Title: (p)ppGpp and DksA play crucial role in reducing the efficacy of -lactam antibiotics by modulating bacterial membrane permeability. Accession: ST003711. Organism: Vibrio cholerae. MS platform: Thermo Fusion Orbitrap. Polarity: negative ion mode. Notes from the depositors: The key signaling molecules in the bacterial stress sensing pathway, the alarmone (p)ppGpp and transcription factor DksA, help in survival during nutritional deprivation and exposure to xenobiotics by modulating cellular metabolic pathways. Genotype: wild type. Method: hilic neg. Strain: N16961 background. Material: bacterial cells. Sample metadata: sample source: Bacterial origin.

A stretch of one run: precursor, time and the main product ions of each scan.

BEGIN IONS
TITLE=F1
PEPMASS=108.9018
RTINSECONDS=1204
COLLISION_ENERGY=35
63.3399 99
67.0297 100
75.7269 91
END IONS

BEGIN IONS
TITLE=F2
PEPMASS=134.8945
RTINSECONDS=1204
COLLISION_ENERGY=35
59.0134 22
99.9253 53
107.0357 13
129.9723 10
134.8942 100
END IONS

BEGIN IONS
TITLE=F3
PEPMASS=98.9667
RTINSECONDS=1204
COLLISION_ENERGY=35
52.7648 24
59.0135 29
59.7313 19
60.9927 100
71.1776 20
71.5170 20
72.3345 23
END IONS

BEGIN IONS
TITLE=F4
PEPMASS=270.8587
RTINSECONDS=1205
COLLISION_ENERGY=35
63.3155 39
74.6601 39
76.2353 45
93.6584 47
95.4645 41
118.3552 39
132.9459 55
133.7086 39
173.5441 100
226.4965 38
END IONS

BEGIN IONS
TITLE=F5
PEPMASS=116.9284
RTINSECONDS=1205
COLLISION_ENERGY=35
59.0135 100
65.9974 21
99.9252 69
116.9281 44
END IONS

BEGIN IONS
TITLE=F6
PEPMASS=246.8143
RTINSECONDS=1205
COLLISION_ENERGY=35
53.0677 24
59.0134 25
104.8968 25
108.9015 100
110.8982 38
149.9995 27
150.0057 31
163.1668 27
175.0761 57
219.1745 24
END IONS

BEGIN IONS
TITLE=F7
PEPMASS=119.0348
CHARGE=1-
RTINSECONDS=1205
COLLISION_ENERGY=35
59.0135 100
END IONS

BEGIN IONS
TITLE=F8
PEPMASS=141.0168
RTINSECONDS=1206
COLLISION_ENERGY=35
59.0135 100
END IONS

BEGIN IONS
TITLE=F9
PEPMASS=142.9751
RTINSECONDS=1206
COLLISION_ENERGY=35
59.0135 100
68.9837 3
80.9163 8
83.0184 3
96.8701 3
96.9348 3
103.8510 3
END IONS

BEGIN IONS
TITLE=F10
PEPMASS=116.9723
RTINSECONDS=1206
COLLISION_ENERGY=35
57.9933 30
59.0134 100
73.0289 37
75.0084 37
91.9577 28
99.9252 79
100.9909 31
END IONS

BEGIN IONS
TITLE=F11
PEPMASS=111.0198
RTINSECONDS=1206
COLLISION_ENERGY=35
53.7110 71
53.9496 75
57.5807 87
71.6667 88
75.5293 75
79.0535 79
111.0191 100
END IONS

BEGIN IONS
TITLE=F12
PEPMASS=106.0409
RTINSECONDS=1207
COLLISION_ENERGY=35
59.0136 100
60.0167 17
65.0140 17
98.9987 12
106.0406 20
END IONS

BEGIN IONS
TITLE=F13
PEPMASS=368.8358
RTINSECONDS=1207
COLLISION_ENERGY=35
59.0133 46
78.0449 35
124.1124 33
132.9457 100
146.1196 33
148.0169 36
170.1086 39
226.9647 42
276.2948 40
END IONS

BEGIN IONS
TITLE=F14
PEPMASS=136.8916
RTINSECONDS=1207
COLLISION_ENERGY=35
80.1121 18
80.3150 23
88.6476 23
94.5231 20
99.9252 24
136.8912 100
END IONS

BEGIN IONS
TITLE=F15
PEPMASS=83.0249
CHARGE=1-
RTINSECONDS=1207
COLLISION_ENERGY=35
50.7170 42
51.6083 47
57.9198 46
64.8113 43
83.0246 100
END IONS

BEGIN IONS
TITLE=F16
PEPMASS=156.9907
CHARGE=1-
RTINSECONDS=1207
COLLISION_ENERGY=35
59.0135 100
END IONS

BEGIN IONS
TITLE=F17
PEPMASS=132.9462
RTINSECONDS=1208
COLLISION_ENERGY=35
55.9173 19
59.0136 100
63.0385 21
115.0032 20
END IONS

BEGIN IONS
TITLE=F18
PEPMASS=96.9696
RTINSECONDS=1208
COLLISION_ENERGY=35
60.9928 100
64.6334 7
77.6978 6
END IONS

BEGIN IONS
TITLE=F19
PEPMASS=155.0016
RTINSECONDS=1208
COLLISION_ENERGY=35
59.0135 100
76.9696 2
END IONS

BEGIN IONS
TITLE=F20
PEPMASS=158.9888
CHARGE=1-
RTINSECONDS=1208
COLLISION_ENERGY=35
59.0135 100
60.9928 8
61.0176 4
END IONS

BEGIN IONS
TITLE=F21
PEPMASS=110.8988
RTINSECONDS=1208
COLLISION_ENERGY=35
60.5521 95
61.4442 92
82.3483 94
87.6434 98
101.5003 100
END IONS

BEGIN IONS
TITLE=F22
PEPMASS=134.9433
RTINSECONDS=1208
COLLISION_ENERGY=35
59.0134 44
99.9252 100
115.9121 30
END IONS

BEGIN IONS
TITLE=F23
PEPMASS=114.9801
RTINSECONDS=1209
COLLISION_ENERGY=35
53.0591 44
55.0286 41
59.0134 100
71.0497 47
END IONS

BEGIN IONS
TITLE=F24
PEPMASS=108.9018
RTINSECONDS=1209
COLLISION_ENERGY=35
50.6996 86
50.8194 88
55.1016 86
55.2165 97
56.4254 97
68.6891 82
82.4388 91
87.2952 81
87.8573 95
87.9826 100
END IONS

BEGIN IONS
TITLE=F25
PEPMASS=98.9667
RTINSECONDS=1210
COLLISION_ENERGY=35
56.3239 18
59.0134 51
60.4108 18
60.9928 100
75.6520 16
83.6700 20
END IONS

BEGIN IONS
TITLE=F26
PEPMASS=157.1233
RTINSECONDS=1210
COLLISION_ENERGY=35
59.0135 100
END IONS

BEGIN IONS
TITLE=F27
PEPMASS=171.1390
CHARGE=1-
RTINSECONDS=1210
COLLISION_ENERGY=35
64.0957 56
104.0866 57
171.1386 100
END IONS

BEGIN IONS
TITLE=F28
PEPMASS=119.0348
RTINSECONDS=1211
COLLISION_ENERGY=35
59.0135 100
END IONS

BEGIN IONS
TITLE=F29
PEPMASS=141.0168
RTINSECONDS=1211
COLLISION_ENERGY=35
59.0135 100
END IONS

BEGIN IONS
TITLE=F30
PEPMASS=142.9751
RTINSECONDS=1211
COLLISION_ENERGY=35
59.0135 100
80.9163 6
85.9022 3
130.0608 3
END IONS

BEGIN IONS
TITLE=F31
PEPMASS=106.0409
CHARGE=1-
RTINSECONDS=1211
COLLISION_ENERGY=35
58.0251 10
59.0135 100
61.3654 10
69.3654 11
70.5535 12
73.2159 11
75.5141 11
93.2309 12
96.2516 11
106.0404 18
END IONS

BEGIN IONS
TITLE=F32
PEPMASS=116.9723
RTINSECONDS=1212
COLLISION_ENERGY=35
59.0134 100
63.8882 25
85.0062 24
89.9930 25
99.9252 58
100.9812 24
END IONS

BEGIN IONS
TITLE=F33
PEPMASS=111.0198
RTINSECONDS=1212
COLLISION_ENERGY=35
52.3264 80
54.9489 81
55.7098 94
58.0217 90
58.6238 100
61.3696 95
82.5913 88
84.8920 87
100.1494 88
END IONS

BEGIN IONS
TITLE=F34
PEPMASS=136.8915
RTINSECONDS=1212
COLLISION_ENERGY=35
51.0377 27
61.9879 43
67.9620 31
68.0410 27
84.9753 35
85.9915 24
93.0342 32
136.8912 100
END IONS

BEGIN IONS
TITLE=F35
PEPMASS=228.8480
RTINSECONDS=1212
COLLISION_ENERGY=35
57.9994 45
59.0133 100
66.9197 53
84.0987 44
131.9792 53
149.9974 56
150.0104 81
END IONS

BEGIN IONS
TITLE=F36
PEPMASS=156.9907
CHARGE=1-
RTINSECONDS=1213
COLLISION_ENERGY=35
59.0135 100
END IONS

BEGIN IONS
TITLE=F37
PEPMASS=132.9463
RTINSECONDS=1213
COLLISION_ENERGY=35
50.9094 14
56.9834 15
59.0135 100
70.9728 15
87.1046 17
END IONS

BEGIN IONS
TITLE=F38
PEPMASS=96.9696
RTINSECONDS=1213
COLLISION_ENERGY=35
50.9766 8
52.6003 7
54.2900 9
55.0310 7
60.9928 100
65.6826 8
67.7147 6
69.6640 6
79.8258 7
87.2456 6
END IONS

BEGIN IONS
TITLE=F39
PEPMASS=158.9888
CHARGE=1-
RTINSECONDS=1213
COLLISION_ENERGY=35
59.0135 100
60.0167 2
60.9926 5
61.0176 5
END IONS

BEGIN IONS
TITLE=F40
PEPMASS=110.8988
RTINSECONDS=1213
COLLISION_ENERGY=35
50.3017 84
51.2489 74
52.8066 75
55.8792 82
66.4254 92
78.9600 100
80.0141 76
102.5882 87
END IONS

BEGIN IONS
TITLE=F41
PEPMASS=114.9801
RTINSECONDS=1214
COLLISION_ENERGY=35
55.1678 88
55.8919 85
59.2418 93
63.3457 90
65.8118 89
85.6125 100
89.4347 88
END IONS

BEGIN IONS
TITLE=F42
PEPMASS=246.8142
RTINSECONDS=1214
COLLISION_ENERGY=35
59.0216 34
72.0187 35
79.0410 36
108.9014 100
110.8983 38
111.8610 35
139.9286 30
140.8319 31
175.0760 78
202.9081 29
END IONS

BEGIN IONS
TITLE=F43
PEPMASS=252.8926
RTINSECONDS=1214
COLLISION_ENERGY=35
59.0134 100
77.9823 36
161.1362 37
233.0806 38
END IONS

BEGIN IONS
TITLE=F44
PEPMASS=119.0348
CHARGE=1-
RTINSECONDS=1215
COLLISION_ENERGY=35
59.0135 100
END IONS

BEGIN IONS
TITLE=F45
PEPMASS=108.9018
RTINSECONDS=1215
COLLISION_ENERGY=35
51.5311 88
63.0164 95
65.9444 87
66.2085 96
71.2232 94
82.3591 100
END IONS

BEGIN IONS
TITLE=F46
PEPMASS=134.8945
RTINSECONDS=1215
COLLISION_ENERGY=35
59.0133 26
60.9926 10
62.9163 8
66.0660 9
70.8846 9
80.0206 8
99.9254 45
134.8941 100
END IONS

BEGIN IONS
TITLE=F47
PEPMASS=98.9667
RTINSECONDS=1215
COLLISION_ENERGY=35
52.4692 15
55.7099 16
59.0134 15
60.9928 100
63.1899 14
64.0002 16
END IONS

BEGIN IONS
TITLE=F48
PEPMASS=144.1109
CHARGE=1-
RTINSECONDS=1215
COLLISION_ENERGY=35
61.9879 58
69.0567 45
144.1104 100
END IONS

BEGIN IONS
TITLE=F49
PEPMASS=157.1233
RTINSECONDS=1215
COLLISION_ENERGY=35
59.0135 100
END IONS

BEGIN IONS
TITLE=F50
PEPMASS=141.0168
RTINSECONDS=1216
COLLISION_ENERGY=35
59.0135 100
78.9184 2
END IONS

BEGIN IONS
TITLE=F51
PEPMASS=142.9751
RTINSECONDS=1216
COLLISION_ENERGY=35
50.9070 2
55.9159 2
59.0135 100
80.9163 7
110.9338 3
END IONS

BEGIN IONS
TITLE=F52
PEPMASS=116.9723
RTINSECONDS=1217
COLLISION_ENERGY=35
59.0134 100
64.0690 40
68.9635 38
99.9253 76
END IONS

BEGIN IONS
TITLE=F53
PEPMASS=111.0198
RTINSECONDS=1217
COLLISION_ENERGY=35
51.5564 79
59.7290 100
60.7550 91
88.1011 89
88.2252 81
92.4237 75
96.3961 87
103.9502 91
111.0192 96
END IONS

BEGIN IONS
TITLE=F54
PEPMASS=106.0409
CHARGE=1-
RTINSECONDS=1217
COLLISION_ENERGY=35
51.9331 16
59.0135 100
60.0167 22
65.0141 31
66.0052 16
END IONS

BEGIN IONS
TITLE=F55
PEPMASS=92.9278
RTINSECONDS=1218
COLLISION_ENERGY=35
59.0134 57
60.0046 24
65.0140 100
65.9981 35
END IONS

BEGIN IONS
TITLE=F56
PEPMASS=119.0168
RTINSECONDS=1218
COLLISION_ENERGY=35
59.0135 100
END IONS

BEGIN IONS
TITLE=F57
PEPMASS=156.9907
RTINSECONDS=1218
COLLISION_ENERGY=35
59.0135 100
END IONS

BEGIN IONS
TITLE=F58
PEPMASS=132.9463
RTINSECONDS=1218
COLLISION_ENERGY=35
57.8882 15
59.0135 100
68.9231 16
END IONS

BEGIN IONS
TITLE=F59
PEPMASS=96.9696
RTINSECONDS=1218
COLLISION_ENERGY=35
60.9189 8
60.9928 100
63.0163 8
80.1134 8
85.0326 7
86.0993 8
END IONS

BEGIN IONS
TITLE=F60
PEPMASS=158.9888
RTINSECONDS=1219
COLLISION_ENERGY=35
59.0135 100
60.9927 6
61.0176 4
END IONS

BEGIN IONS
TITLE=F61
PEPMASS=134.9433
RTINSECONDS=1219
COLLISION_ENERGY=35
59.0134 49
99.9252 100
107.0496 39
END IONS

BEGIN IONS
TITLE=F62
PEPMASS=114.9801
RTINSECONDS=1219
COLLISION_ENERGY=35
52.1873 58
52.5719 51
54.3586 60
59.0135 100
84.6438 55
97.7731 60
99.8904 55
END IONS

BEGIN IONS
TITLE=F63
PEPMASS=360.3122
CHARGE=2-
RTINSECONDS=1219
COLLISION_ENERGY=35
59.0135 100
63.8912 6
86.0113 6
87.3432 6
108.9012 14
157.4848 6
236.8607 29
375.8951 6
428.6626 6
599.1088 6
END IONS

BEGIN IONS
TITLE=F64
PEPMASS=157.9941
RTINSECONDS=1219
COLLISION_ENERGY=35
59.0135 100
60.0168 33
END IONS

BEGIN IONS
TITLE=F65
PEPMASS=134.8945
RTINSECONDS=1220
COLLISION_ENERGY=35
59.0135 19
83.0940 10
99.9252 41
134.8942 100
END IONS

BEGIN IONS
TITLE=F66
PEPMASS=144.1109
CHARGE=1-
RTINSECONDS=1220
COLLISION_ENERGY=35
59.5706 51
61.9879 100
66.4226 49
82.5822 50
89.6404 60
114.7622 56
132.3939 54
144.1104 78
END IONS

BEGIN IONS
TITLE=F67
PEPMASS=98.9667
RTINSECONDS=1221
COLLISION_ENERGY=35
52.7790 17
59.0134 29
60.6033 20
60.9927 100
89.7653 17
92.6530 20
END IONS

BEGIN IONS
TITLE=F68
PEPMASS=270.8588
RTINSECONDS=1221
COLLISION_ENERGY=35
59.0134 100
148.0672 42
167.1020 34
263.0707 42
END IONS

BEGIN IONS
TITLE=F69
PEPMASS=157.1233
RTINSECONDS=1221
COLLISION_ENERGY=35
59.0135 100
END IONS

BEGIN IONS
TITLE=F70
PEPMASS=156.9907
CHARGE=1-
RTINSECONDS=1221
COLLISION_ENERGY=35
59.0135 100
END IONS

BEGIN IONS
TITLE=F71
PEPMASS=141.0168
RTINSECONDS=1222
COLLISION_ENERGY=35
59.0135 100
END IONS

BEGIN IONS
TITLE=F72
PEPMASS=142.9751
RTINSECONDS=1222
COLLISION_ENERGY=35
59.0135 100
80.9164 5
93.9326 2
END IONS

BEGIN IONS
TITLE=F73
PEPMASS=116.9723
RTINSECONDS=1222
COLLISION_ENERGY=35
52.9145 27
54.0641 24
59.0134 100
99.9252 63
END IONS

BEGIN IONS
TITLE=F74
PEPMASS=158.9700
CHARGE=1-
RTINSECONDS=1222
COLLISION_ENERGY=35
59.0135 100
60.0168 2
60.9928 7
61.0176 5
END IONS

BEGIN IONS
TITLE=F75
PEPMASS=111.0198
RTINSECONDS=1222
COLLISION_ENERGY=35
57.9067 92
75.9005 92
89.0250 100
111.0192 98
END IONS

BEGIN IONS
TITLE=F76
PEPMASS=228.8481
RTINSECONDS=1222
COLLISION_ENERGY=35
59.0134 100
70.9009 38
79.9518 40
175.1873 49
END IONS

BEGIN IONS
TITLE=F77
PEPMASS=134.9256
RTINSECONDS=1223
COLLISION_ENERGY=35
59.0133 72
67.9409 20
99.9253 100
END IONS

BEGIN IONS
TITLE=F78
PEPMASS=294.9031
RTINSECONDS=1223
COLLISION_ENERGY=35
50.4034 18
53.8873 19
59.0135 100
63.8754 17
65.9895 18
79.2425 16
82.4881 17
131.3077 17
235.6419 19
250.0632 18
END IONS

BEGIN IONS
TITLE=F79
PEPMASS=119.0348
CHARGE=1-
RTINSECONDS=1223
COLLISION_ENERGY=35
59.0135 100
END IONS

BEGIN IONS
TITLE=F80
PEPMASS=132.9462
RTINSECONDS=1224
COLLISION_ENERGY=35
52.9336 13
54.0273 14
57.0636 12
59.0135 100
END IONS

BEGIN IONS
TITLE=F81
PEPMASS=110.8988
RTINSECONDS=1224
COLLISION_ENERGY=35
57.0556 89
57.9529 90
66.0941 100
69.9329 82
END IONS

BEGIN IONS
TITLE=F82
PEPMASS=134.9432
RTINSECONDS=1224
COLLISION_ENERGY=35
59.0134 65
89.1120 27
99.9253 100
100.8948 25
119.0680 26
END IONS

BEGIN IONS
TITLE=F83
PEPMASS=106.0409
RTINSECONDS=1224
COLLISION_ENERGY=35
56.3842 15
58.0942 13
59.0135 100
60.0168 19
65.0141 26
65.4429 11
72.7625 13
74.4034 13
78.6388 13
END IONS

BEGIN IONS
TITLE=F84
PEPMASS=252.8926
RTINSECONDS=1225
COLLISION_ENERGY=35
52.0328 43
59.0134 100
129.9496 50
150.0053 58
150.0115 63
END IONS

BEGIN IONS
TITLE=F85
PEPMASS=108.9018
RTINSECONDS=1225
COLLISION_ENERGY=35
53.1663 90
54.8136 96
60.3714 86
68.2331 86
69.1460 88
75.3806 94
81.3363 96
94.9339 92
98.1106 100
105.7439 97
END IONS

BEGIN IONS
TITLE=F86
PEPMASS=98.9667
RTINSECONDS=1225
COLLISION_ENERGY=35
55.3737 19
57.8286 18
57.8803 28
59.0134 37
60.9928 100
67.7102 18
75.2843 19
86.0380 17
END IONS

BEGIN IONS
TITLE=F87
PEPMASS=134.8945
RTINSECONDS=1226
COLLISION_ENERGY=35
59.0134 26
78.1030 12
88.0447 13
99.9252 35
130.8712 13
134.8941 100
END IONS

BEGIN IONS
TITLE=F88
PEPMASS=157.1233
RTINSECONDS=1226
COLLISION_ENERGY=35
59.0135 100
END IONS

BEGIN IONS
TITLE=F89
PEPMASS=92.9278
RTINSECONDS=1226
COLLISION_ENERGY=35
59.0134 100
60.4174 45
65.0140 76
76.2433 58
79.9431 53
82.2914 48
END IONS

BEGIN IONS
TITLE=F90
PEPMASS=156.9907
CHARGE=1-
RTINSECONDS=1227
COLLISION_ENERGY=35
59.0135 100
END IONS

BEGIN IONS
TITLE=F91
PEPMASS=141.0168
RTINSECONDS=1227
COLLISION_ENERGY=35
59.0135 100
END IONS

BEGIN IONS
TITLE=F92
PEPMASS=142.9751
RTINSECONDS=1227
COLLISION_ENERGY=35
51.9312 2
57.0572 3
59.0135 100
60.0166 2
62.0788 2
80.9163 3
94.9694 3
108.9029 2
END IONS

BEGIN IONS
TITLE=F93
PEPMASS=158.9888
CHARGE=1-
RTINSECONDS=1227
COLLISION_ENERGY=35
59.0135 100
60.0168 2
60.9928 8
61.0176 6
114.9797 2
END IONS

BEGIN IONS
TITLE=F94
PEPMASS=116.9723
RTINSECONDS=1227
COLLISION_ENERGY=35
59.0134 60
69.9241 31
75.0084 41
91.0355 37
93.9156 34
98.0570 33
99.9252 100
END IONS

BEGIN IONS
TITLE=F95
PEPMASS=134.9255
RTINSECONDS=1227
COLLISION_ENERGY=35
59.0134 50
76.0444 25
99.9252 100
END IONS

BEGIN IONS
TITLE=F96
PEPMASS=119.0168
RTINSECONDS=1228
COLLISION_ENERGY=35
59.0135 100
END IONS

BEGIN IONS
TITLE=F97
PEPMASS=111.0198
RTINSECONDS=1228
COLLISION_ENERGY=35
51.1436 100
52.7145 89
83.9324 90
86.2192 88
90.8376 91
99.9409 97
END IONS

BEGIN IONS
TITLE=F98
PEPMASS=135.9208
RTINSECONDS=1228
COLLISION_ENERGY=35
61.9880 100
67.0412 16
70.0646 14
END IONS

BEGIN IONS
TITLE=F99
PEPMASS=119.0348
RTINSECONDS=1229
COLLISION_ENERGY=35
59.0135 100
END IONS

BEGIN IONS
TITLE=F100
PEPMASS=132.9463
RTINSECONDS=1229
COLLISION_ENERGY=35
51.3936 13
59.0135 100
67.4184 13
72.6097 15
88.3945 12
95.7311 14
111.5649 13
121.8051 12
END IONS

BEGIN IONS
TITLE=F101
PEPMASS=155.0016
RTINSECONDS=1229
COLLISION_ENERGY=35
59.0135 100
76.9696 2
END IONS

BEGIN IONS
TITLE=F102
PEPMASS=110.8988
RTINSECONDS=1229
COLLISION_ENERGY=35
68.9487 75
80.8745 83
84.0925 77
110.8986 100
END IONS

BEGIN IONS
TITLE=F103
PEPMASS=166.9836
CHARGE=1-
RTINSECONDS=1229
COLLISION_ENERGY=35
57.0837 29
60.0807 26
120.9411 37
138.1502 32
138.9519 80
148.9727 96
166.9834 100
END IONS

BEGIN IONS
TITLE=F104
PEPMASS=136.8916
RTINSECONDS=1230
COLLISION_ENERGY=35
51.9350 29
93.0339 35
99.9253 32
136.8912 100
END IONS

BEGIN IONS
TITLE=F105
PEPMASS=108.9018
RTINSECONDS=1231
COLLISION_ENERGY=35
68.7994 98
69.1509 86
79.0764 100
95.6302 86
END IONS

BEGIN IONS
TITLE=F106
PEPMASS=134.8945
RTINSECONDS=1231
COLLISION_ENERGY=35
59.0133 19
99.9252 39
134.8942 100
END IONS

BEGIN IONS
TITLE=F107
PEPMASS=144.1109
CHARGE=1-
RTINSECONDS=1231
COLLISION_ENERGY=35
58.0350 50
61.9879 74
68.9647 55
79.9289 55
144.1104 100
END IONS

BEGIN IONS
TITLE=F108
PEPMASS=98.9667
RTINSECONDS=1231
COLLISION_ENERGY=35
55.9038 23
59.0135 44
60.9926 100
76.0549 24
END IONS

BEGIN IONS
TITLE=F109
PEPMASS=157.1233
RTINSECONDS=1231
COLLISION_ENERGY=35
59.0135 100
END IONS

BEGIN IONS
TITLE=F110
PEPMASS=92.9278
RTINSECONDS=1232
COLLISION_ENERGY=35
51.3342 50
53.4426 57
55.6637 57
59.0135 91
65.0141 100
69.8679 66
73.0178 64
80.4715 53
END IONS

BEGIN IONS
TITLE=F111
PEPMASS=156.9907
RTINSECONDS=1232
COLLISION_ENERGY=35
59.0135 100
END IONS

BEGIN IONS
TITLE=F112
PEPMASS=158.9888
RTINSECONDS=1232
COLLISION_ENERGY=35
59.0135 100
60.9927 8
61.0176 4
END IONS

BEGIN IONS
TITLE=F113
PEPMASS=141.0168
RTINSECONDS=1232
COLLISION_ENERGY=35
59.0135 100
END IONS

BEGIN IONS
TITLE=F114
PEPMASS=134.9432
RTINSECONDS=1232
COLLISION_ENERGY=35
53.0594 36
59.0134 76
99.9252 100
107.0496 41
END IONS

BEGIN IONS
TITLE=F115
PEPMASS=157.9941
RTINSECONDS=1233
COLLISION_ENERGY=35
59.0135 100
60.0168 30
END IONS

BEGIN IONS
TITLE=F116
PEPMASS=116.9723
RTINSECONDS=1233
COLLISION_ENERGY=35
59.0134 100
76.1003 26
99.9253 54
END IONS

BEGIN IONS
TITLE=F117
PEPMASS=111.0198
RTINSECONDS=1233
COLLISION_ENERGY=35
51.6698 80
67.9961 94
68.3029 100
69.8202 94
103.4464 94
END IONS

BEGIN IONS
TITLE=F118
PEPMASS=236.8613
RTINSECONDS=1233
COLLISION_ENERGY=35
57.9985 41
58.0360 39
59.0134 100
72.9693 61
92.9735 49
104.9574 42
131.1367 38
168.9915 43
END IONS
